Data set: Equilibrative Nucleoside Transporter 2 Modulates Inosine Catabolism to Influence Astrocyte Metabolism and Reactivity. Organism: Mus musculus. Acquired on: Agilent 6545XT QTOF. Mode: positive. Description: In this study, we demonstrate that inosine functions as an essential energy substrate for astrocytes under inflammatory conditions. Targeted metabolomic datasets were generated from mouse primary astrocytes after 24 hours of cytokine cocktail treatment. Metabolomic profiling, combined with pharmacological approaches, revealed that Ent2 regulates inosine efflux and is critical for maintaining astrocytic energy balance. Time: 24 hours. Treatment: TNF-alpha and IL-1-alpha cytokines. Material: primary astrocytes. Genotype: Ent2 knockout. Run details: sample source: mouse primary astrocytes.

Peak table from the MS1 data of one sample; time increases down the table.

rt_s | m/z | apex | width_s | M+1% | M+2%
431 | 137.097 | 3.6e2 | 5 | - | -
431 | 375.098 | 3.4e2 | 34 | - | -
432 | 205.035 | 3.4e2 | 21 | - | -
432 | 165.054 | 2.9e2 | 4 | - | -
433 | 95.060 | 3.1e2 | 3 | - | -
433 | 1016.505 | 5.5e2 | 4 | - | -
433 | 139.075 | 4.8e2 | 85 | - | -
433 | 1016.305 | 3.9e2 | 3 | - | -
434 | 726.509 | 1.5e3 | 4 | - | -
434 | 726.366 | 1.5e3 | 4 | - | -
434 | 726.221 | 9.7e2 | 3 | - | -
434 | 847.256 | 9.5e2 | 3 | 77 | -
434 | 726.794 | 8.4e2 | 4 | - | -
434 | 109.064 | 4.2e2 | 19 | - | -
434 | 847.089 | 7.2e2 | 4 | 92 | -
434 | 1016.705 | 5.7e2 | 3 | - | -
435 | 726.651 | 1.2e3 | 4 | - | -
435 | 729.504 | 3.1e2 | 3 | - | -
435 | 635.695 | 7.0e2 | 3 | - | -
435 | 370.252 | 6.3e2 | 8 | - | -
435 | 169.086 | 4.9e2 | 88 | - | -
435 | 281.048 | 3.1e2 | 3 | - | -
436 | 123.117 | 3.3e2 | 5 | - | -
437 | 139.095 | 2.6e2 | 3 | - | -
437 | 104.071 | 1.1e3 | 41 | - | -
437 | 127.075 | 3.9e2 | 69 | - | -
438 | 105.954 | 2.7e2 | 3 | - | -
438 | 232.165 | 4.1e2 | 4 | - | -
439 | 427.376 | 3.2e2 | 5 | - | -
439 | 463.316 | 2.5e2 | 5 | - | -
441 | 299.207 | 6.6e2 | 9 | - | -
441 | 425.362 | 3.4e2 | 3 | - | -
441 | 251.982 | 3.2e2 | 28 | - | -
442 | 123.056 | 2.5e2 | 8 | - | -
443 | 119.087 | 4.2e2 | 18 | - | -
443 | 124.076 | 3.7e2 | 9 | - | -
443 | 176.876 | 2.8e2 | 7 | - | -
444 | 125.071 | 3.7e2 | 15 | - | -
444 | 107.086 | 3.5e2 | 8 | - | -
444 | 143.154 | 3.3e2 | 22 | - | -
